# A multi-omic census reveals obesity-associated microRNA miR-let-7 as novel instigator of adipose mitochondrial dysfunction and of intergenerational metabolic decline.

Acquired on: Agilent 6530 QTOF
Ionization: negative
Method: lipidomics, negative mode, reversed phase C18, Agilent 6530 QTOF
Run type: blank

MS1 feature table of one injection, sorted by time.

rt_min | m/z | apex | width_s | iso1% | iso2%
1.01 | 667.399 | 1.2e3 | 9 | - | -
1.01 | 226.986 | 1.1e3 | 7 | - | -
1.01 | 176.060 | 1.1e3 | 14 | - | -
1.01 | 411.023 | 1.1e3 | 15 | - | -
1.01 | 831.565 | 9.7e2 | 4 | - | -
1.01 | 236.980 | 9.5e2 | 5 | - | -
1.02 | 483.143 | 1.7e3 | 4 | - | -
1.02 | 844.447 | 1.7e3 | 7 | 64 | -
1.02 | 388.032 | 1.6e3 | 15 | - | -
1.02 | 373.204 | 1.3e3 | 16 | - | -
1.02 | 566.319 | 1.3e3 | 11 | - | -
1.02 | 335.218 | 1.1e3 | 3 | - | -
1.02 | 599.354 | 1.1e3 | 7 | - | -
1.02 | 555.325 | 9.9e2 | 5 | - | -
1.02 | 384.937 | 9.5e2 | 5 | - | -
1.02 | 403.125 | 9.4e2 | 4 | - | -
1.02 | 258.995 | 9.1e2 | 11 | - | -
1.02 | 762.444 | 1.6e3 | 9 | - | -
1.02 | 314.986 | 1.4e3 | 8 | - | -
1.02 | 157.125 | 1.4e3 | 41 | - | -
1.02 | 573.337 | 1.3e3 | 12 | - | -
1.02 | 161.048 | 1.2e3 | 7 | - | -
1.02 | 391.184 | 1.2e3 | 7 | - | -
1.02 | 280.984 | 1.1e3 | 10 | - | -
1.02 | 342.120 | 1.1e3 | 9 | - | -
1.02 | 510.307 | 1.1e3 | 7 | - | -
1.02 | 485.287 | 1.1e3 | 2 | - | -
1.03 | 703.005 | 1.6e3 | 115 | - | -
1.03 | 240.978 | 1.5e3 | 6 | - | -
1.03 | 198.029 | 1.4e3 | 4 | - | -
1.03 | 464.018 | 1.4e3 | 20 | - | -
1.03 | 303.004 | 1.4e3 | 10 | - | -
1.03 | 376.180 | 1.3e3 | 4 | - | -
1.03 | 473.280 | 1.2e3 | 5 | - | -
1.03 | 599.345 | 1.1e3 | 3 | - | -
1.03 | 321.012 | 1.1e3 | 10 | - | -
1.03 | 534.292 | 9.7e2 | 8 | - | -
1.04 | 329.020 | 1.4e3 | 8 | - | -
1.04 | 817.204 | 1.4e3 | 8 | - | -
1.04 | 295.072 | 1.4e3 | 4 | - | -
1.04 | 554.328 | 1.3e3 | 11 | - | -
1.04 | 451.267 | 1.2e3 | 8 | - | -
1.04 | 269.132 | 1.2e3 | 7 | - | -
1.04 | 187.027 | 1.0e3 | 8 | - | -
1.04 | 382.140 | 9.2e2 | 9 | - | -
1.05 | 226.001 | 1.6e3 | 16 | - | -
1.05 | 359.188 | 1.6e3 | 20 | - | -
1.05 | 334.081 | 1.6e3 | 9 | - | -
1.05 | 185.156 | 1.4e3 | 7 | - | -
1.05 | 666.399 | 1.4e3 | 5 | - | -
1.05 | 267.154 | 1.3e3 | 5 | - | -
1.05 | 204.020 | 1.2e3 | 14 | - | -
1.05 | 589.358 | 1.1e3 | 4 | - | -
1.06 | 430.161 | 1.5e3 | 14 | - | -
1.06 | 417.043 | 1.4e3 | 5 | - | -
1.06 | 417.323 | 1.3e3 | 10 | - | -
1.06 | 622.371 | 1.1e3 | 2 | - | -
1.06 | 654.344 | 9.3e2 | 2 | - | -
1.07 | 645.409 | 1.7e3 | 7 | - | -
1.07 | 236.975 | 1.3e3 | 15 | - | -
1.07 | 256.062 | 1.1e3 | 9 | - | -
1.07 | 297.154 | 1.1e3 | 13 | - | -
1.07 | 403.010 | 1.1e3 | 11 | - | -
1.07 | 225.150 | 1.1e3 | 9 | - | -
1.07 | 774.442 | 9.6e2 | 8 | - | -
1.07 | 139.012 | 1.6e3 | 8 | - | -
1.07 | 295.069 | 1.6e3 | 7 | - | -
1.07 | 227.205 | 1.4e3 | 13 | - | -
1.07 | 161.051 | 1.4e3 | 4 | - | -
1.07 | 447.038 | 1.1e3 | 12 | - | -
1.08 | 203.036 | 1.7e3 | 6 | - | -
1.08 | 801.436 | 1.6e3 | 8 | - | -
1.08 | 219.005 | 1.4e3 | 3 | - | -
1.08 | 253.144 | 1.3e3 | 14 | - | -
1.08 | 785.006 | 1.1e3 | 101 | - | -
1.08 | 518.296 | 9.4e2 | 8 | - | -
1.09 | 529.310 | 1.5e3 | 5 | - | -
1.09 | 377.099 | 1.4e3 | 3 | - | -
1.09 | 239.129 | 1.2e3 | 13 | - | -
1.09 | 390.296 | 1.0e3 | 4 | - | -
1.09 | 128.038 | 1.0e3 | 28 | - | -
1.10 | 431.191 | 1.6e3 | 4 | - | -
1.10 | 520.299 | 1.6e3 | 9 | - | -
1.10 | 173.083 | 1.3e3 | 10 | - | -
1.10 | 623.373 | 1.0e3 | 8 | - | -
1.10 | 465.306 | 1.0e3 | 4 | - | -
1.10 | 226.985 | 1.0e3 | 6 | - | -
1.10 | 448.183 | 9.6e2 | 5 | - | -
1.10 | 269.229 | 9.5e2 | 5 | - | -
1.10 | 160.978 | 9.5e2 | 11 | - | -
1.11 | 139.009 | 1.6e3 | 4 | - | -
1.11 | 521.294 | 1.3e3 | 7 | - | -
1.11 | 622.379 | 1.2e3 | 5 | - | -
1.11 | 378.100 | 1.2e3 | 4 | - | -
1.11 | 528.310 | 1.1e3 | 6 | - | -
1.11 | 376.185 | 1.1e3 | 3 | - | -
1.12 | 220.086 | 1.7e3 | 17 | - | -
1.12 | 203.033 | 1.6e3 | 6 | - | -
1.12 | 730.419 | 1.4e3 | 7 | 71 | -
1.12 | 137.034 | 1.2e3 | 14 | - | -
1.12 | 447.221 | 1.1e3 | 6 | - | -
1.12 | 513.302 | 1.1e3 | 10 | - | -
1.12 | 280.980 | 1.1e3 | 16 | - | -
1.12 | 377.094 | 1.7e3 | 21 | - | -
1.12 | 557.324 | 1.6e3 | 8 | - | -
1.12 | 303.002 | 1.5e3 | 17 | - | -
1.12 | 529.317 | 1.5e3 | 11 | - | -
1.12 | 161.048 | 1.3e3 | 5 | - | -
1.12 | 454.119 | 1.1e3 | 14 | - | -
1.12 | 382.136 | 1.0e3 | 5 | - | -
1.12 | 169.060 | 9.4e2 | 5 | - | -
1.12 | 329.020 | 9.3e2 | 4 | - | -
1.13 | 204.973 | 1.7e3 | 21 | - | -
1.13 | 110.980 | 1.4e3 | 21 | - | -
1.13 | 256.067 | 1.3e3 | 3 | - | -
1.13 | 297.088 | 1.1e3 | 4 | - | -
1.13 | 554.311 | 1.0e3 | 3 | - | -
1.13 | 323.214 | 1.0e3 | 6 | - | -
1.13 | 129.058 | 1.0e3 | 26 | - | -
1.13 | 559.296 | 1.0e3 | 5 | - | -
1.13 | 307.025 | 9.4e2 | 3 | - | -
1.14 | 415.309 | 1.7e3 | 146 | - | -
1.14 | 483.136 | 1.7e3 | 7 | - | -
1.14 | 310.179 | 1.4e3 | 12 | - | -
1.14 | 511.308 | 1.3e3 | 7 | - | -
1.14 | 577.349 | 1.3e3 | 5 | - | -
1.14 | 135.035 | 1.2e3 | 18 | - | -
1.14 | 169.016 | 1.1e3 | 3 | - | -
1.14 | 517.283 | 1.0e3 | 8 | - | -
1.14 | 213.079 | 9.9e2 | 2 | - | -
1.14 | 441.003 | 9.7e2 | 3 | - | -
1.15 | 381.238 | 1.7e3 | 7 | - | -
1.15 | 689.179 | 1.6e3 | 12 | - | -
1.15 | 292.205 | 1.4e3 | 17 | - | -
1.15 | 195.143 | 1.1e3 | 6 | - | -
1.15 | 136.866 | 1.0e3 | 20 | - | -
1.15 | 160.064 | 1.0e3 | 13 | - | -
1.15 | 805.473 | 9.4e2 | 6 | - | -
1.16 | 474.274 | 1.5e3 | 10 | - | -
1.16 | 293.057 | 1.3e3 | 11 | - | -
1.16 | 217.166 | 1.3e3 | 6 | - | -
1.16 | 280.106 | 1.2e3 | 19 | - | -
1.16 | 425.257 | 1.2e3 | 11 | - | -
1.16 | 417.319 | 1.1e3 | 7 | - | -
1.16 | 278.190 | 1.1e3 | 18 | - | -
1.16 | 384.938 | 1.0e3 | 21 | - | -
1.16 | 719.442 | 1.0e3 | 12 | - | -
1.16 | 249.973 | 1.4e3 | 4 | - | -
1.16 | 330.969 | 1.3e3 | 20 | - | -
1.16 | 334.076 | 1.1e3 | 2 | - | -
1.17 | 686.391 | 1.3e3 | 10 | 60 | -
1.17 | 500.178 | 1.2e3 | 44 | - | -
1.17 | 199.172 | 1.1e3 | 6 | - | -
1.18 | 477.268 | 1.6e3 | 5 | - | -
1.18 | 449.169 | 9.7e2 | 5 | - | -
1.18 | 742.389 | 9.4e2 | 5 | - | -
1.19 | 761.446 | 1.4e3 | 10 | - | -
1.19 | 223.145 | 1.3e3 | 3 | - | -
1.19 | 339.203 | 1.3e3 | 12 | - | -
1.19 | 448.180 | 1.3e3 | 13 | - | -
1.19 | 447.207 | 1.2e3 | 3 | - | -
1.19 | 715.359 | 1.2e3 | 7 | - | -
1.19 | 403.125 | 1.1e3 | 6 | - | -
1.19 | 744.995 | 1.0e3 | 6 | - | -
1.19 | 441.009 | 9.5e2 | 4 | - | -
1.20 | 347.152 | 1.6e3 | 5 | - | -
1.20 | 294.999 | 1.4e3 | 13 | - | -
1.20 | 396.988 | 1.2e3 | 33 | - | -
1.20 | 467.287 | 1.2e3 | 4 | - | -
1.20 | 715.346 | 1.1e3 | 7 | - | -
1.20 | 133.039 | 1.0e3 | 7 | - | -
1.21 | 430.239 | 1.3e3 | 8 | - | -
1.21 | 297.157 | 1.2e3 | 7 | - | -
1.21 | 376.174 | 1.1e3 | 3 | - | -
1.21 | 161.046 | 1.0e3 | 3 | - | -
1.21 | 241.221 | 1.4e3 | 22 | - | -
1.21 | 134.051 | 1.4e3 | 10 | - | -
1.21 | 455.511 | 1.2e3 | 3 | - | -
1.22 | 352.216 | 1.4e3 | 22 | - | -
1.22 | 469.287 | 1.3e3 | 3 | - | -
1.22 | 170.948 | 1.3e3 | 24 | - | -
1.22 | 283.108 | 1.1e3 | 2 | - | -
1.22 | 134.048 | 1.0e3 | 10 | - | -
1.23 | 269.092 | 1.6e3 | 15 | - | -
1.23 | 334.081 | 9.9e2 | 2 | - | -
1.24 | 239.127 | 1.1e3 | 9 | - | -
1.24 | 473.275 | 1.0e3 | 6 | - | -
1.25 | 219.009 | 1.6e3 | 3 | - | -
1.25 | 138.025 | 1.5e3 | 23 | - | -
1.25 | 236.976 | 1.3e3 | 11 | - | -
1.25 | 157.087 | 1.1e3 | 15 | - | -
1.26 | 389.214 | 1.5e3 | 6 | - | -
1.26 | 558.351 | 1.2e3 | 9 | - | -
1.26 | 221.071 | 1.1e3 | 4 | - | -
1.26 | 698.363 | 1.1e3 | 9 | - | -
1.26 | 722.316 | 1.1e3 | 6 | - | -
1.26 | 670.348 | 1.0e3 | 7 | - | -
1.27 | 717.423 | 1.6e3 | 10 | - | -
1.27 | 457.287 | 1.5e3 | 3 | - | -
1.27 | 138.023 | 1.3e3 | 23 | - | -
